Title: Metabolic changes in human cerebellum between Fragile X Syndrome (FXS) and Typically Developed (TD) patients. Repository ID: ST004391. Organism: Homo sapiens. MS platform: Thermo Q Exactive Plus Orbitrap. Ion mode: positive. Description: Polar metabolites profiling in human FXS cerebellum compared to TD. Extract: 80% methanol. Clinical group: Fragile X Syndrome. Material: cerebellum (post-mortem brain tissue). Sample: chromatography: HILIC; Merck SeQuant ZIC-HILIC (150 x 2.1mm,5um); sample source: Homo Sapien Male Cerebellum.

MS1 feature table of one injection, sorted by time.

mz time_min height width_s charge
579.535 1.93 3.9e4 9 -
299.079 1.93 3.0e4 6 -
338.342 1.96 5.2e4 10 -
430.243 1.96 4.3e4 9 -
768.553 1.96 4.0e4 10 -
826.537 1.96 4.0e4 7 -
776.556 1.96 3.1e4 9 -
702.542 1.96 2.9e4 15 -
293.191 1.98 1.3e5 10 2
782.569 1.98 1.0e5 12 1
416.228 1.98 8.0e4 9 -
806.569 1.98 5.7e4 12 1
536.165 1.98 4.7e4 22 -
566.551 1.98 4.4e4 15 -
297.242 1.98 4.0e4 18 -
119.086 2.01 1.4e5 170 -
500.379 2.01 1.2e5 9 -
732.553 2.01 7.7e4 12 1
304.175 2.01 7.4e4 13 -
786.600 2.01 7.1e4 12 1
314.269 2.01 6.8e4 19 -
113.060 2.01 6.5e4 19 -
706.537 2.01 5.0e4 10 -
342.300 2.01 4.1e4 10 -
753.518 2.01 4.1e4 25 -
488.358 2.01 4.0e4 18 -
558.421 2.01 3.9e4 7 -
793.563 2.01 3.8e4 16 -
758.221 2.01 3.6e4 28 -
819.593 2.01 3.0e4 12 -
84.509 2.01 2.8e4 7 -
432.238 2.03 2.0e5 9 1
442.337 2.03 1.8e5 9 -
788.616 2.03 9.7e4 15 1
246.152 2.03 5.8e4 6 -
810.600 2.03 4.7e4 18 -
728.558 2.03 3.6e4 10 -
113.111 2.03 3.2e4 15 -
122.071 2.03 2.2e4 15 -
243.183 2.06 1.4e5 10 2
703.574 2.06 5.3e4 16 -
177.055 2.06 4.4e4 6 -
195.138 2.06 3.4e4 13 -
316.212 2.08 1.9e5 9 -
570.282 2.08 1.5e5 10 1
384.295 2.08 9.5e4 9 -
258.116 2.08 5.6e4 9 -
155.047 2.08 4.7e4 10 -
367.269 2.08 4.1e4 6 -
324.238 2.08 3.5e4 6 -
150.027 2.08 3.2e4 23 -
813.683 2.08 3.1e4 20 -
211.169 2.08 2.8e4 10 -
221.074 2.08 2.7e4 10 -
123.117 2.08 2.6e4 10 -
172.170 2.10 1.7e5 9 -
255.159 2.10 1.3e5 7 -
272.185 2.10 1.3e5 10 -
228.196 2.10 1.1e5 16 -
583.324 2.10 1.0e5 7 -
524.298 2.10 8.1e4 9 1
601.335 2.10 5.9e4 9 -
98.985 2.10 5.6e4 13 -
326.254 2.10 5.5e4 10 -
526.314 2.10 4.3e4 10 -
466.329 2.10 4.0e4 6 -
621.303 2.10 3.9e4 6 -
408.259 2.10 3.3e4 7 -
414.285 2.10 3.1e4 7 -
332.207 2.10 2.9e4 22 -
143.082 2.10 2.8e4 26 -
181.122 2.10 2.8e4 18 -
309.227 2.13 2.3e5 9 -
563.228 2.13 1.8e5 9 1
214.180 2.13 4.6e4 26 -
361.273 2.13 4.6e4 9 -
535.197 2.13 3.6e4 7 -
241.180 2.13 3.2e4 22 -
200.165 2.13 3.2e4 19 -
288.180 2.13 3.1e4 12 -
242.175 2.13 3.1e4 19 -
348.238 2.13 2.9e4 6 -
273.254 2.13 2.6e4 7 -
524.371 2.15 1.2e5 12 1
482.324 2.15 8.4e4 13 -
331.204 2.15 6.9e4 9 -
123.081 2.15 5.9e4 13 -
119.090 2.15 3.5e4 19 -
380.227 2.15 2.7e4 9 -
144.927 2.15 2.4e4 13 -
522.355 2.18 9.1e4 10 -
386.274 2.18 5.3e4 10 -
555.292 2.18 4.0e4 9 -
320.207 2.18 2.9e4 6 -
141.113 2.18 2.8e4 22 -
304.300 2.18 2.7e4 16 -
454.292 2.18 2.5e4 7 -
139.112 2.18 2.5e4 15 -
610.576 2.18 2.3e4 10 -
204.105 2.20 1.5e5 9 -
342.248 2.20 9.1e4 7 -
426.269 2.20 5.4e4 10 -
364.233 2.20 4.4e4 13 -
366.248 2.20 4.0e4 7 -
113.112 2.20 3.3e4 13 -
258.206 2.20 3.0e4 7 -
416.285 2.20 2.9e4 7 -
332.331 2.20 2.7e4 22 -
128.954 2.20 2.5e4 19 -
400.378 2.20 2.0e4 12 -
153.091 2.20 1.8e4 12 -
352.233 2.23 1.4e5 9 -
281.196 2.23 8.3e4 7 -
306.191 2.23 7.0e4 9 -
416.300 2.23 5.0e4 13 -
97.065 2.23 4.4e4 25 -
410.275 2.23 3.9e4 7 -
167.107 2.23 3.1e4 25 -
294.191 2.23 3.0e4 6 -
209.154 2.23 2.7e4 16 -
336.238 2.23 2.3e4 12 -
160.984 2.23 2.2e4 9 -
328.233 2.25 1.1e5 7 -
372.258 2.25 8.4e4 12 -
237.170 2.25 6.0e4 7 -
360.201 2.25 6.0e4 7 -
216.196 2.25 4.8e4 6 -
376.305 2.25 4.8e4 12 -
494.324 2.25 3.4e4 6 -
155.107 2.25 3.1e4 19 -
430.280 2.25 2.6e4 22 -
141.091 2.25 2.6e4 13 -
150.091 2.25 2.3e4 12 -
82.066 2.25 2.2e4 10 -
476.307 2.27 1.4e5 9 -
520.333 2.27 5.9e4 7 -
319.003 2.27 5.2e4 7 -
185.201 2.27 5.1e4 42 -
186.149 2.27 4.5e4 38 -
468.308 2.27 3.4e4 6 -
272.258 2.27 3.2e4 26 -
221.074 2.27 2.6e4 10 -
183.102 2.27 2.6e4 23 -
577.413 2.27 2.5e4 42 -
256.263 2.27 2.0e4 12 -
201.160 2.27 1.9e4 7 -
289.248 2.30 1.8e5 7 -
279.170 2.30 1.3e5 10 -
267.180 2.30 8.5e4 9 -
193.144 2.30 6.2e4 6 -
350.210 2.30 5.7e4 6 -
640.586 2.30 3.6e4 16 -
279.137 2.30 3.2e4 6 -
186.185 2.30 2.9e4 63 -
433.254 2.30 2.4e4 10 -
165.102 2.30 2.3e4 13 -
736.926 2.32 8.0e4 12 2
314.217 2.32 7.6e4 7 -
330.238 2.32 7.6e4 9 -
343.295 2.32 5.9e4 9 -
773.944 2.32 4.2e4 13 -
117.139 2.32 2.7e4 19 -
73.077 2.32 2.4e4 9 -
321.019 2.35 1.6e5 9 -
223.154 2.35 1.5e5 7 -
323.016 2.35 1.1e5 9 -
407.232 2.35 5.4e4 6 -
206.063 2.35 4.6e4 7 -
556.441 2.35 2.4e4 16 -
107.061 2.35 2.0e4 13 -
245.186 2.37 1.3e5 9 -
230.175 2.37 1.2e5 7 -
212.105 2.37 7.0e4 28 -
666.639 2.37 4.1e4 79 -
745.250 2.37 2.8e4 15 -
342.239 2.37 2.8e4 7 -
212.164 2.40 1.5e5 7 -
578.338 2.40 1.4e5 6 -
274.110 2.40 4.3e4 6 -
286.074 2.40 4.1e4 6 -
432.295 2.40 3.1e4 10 -
184.133 2.40 2.6e4 34 -
288.144 2.40 2.5e4 13 -
163.123 2.40 2.3e4 15 -
124.076 2.40 2.3e4 26 -
284.206 2.42 1.2e5 10 -
209.138 2.42 1.0e5 6 -
265.155 2.42 9.1e4 7 -
218.084 2.42 8.2e4 7 -
184.060 2.42 6.3e4 6 -
728.602 2.42 6.0e4 12 -
928.504 2.42 5.9e4 7 2
133.086 2.42 5.3e4 12 -
699.245 2.42 4.9e4 6 -
263.140 2.42 4.2e4 6 -
198.149 2.42 3.7e4 12 -
180.102 2.42 3.7e4 40 -
370.233 2.42 2.7e4 32 -
167.118 2.42 2.3e4 12 -
182.009 2.42 2.3e4 10 -
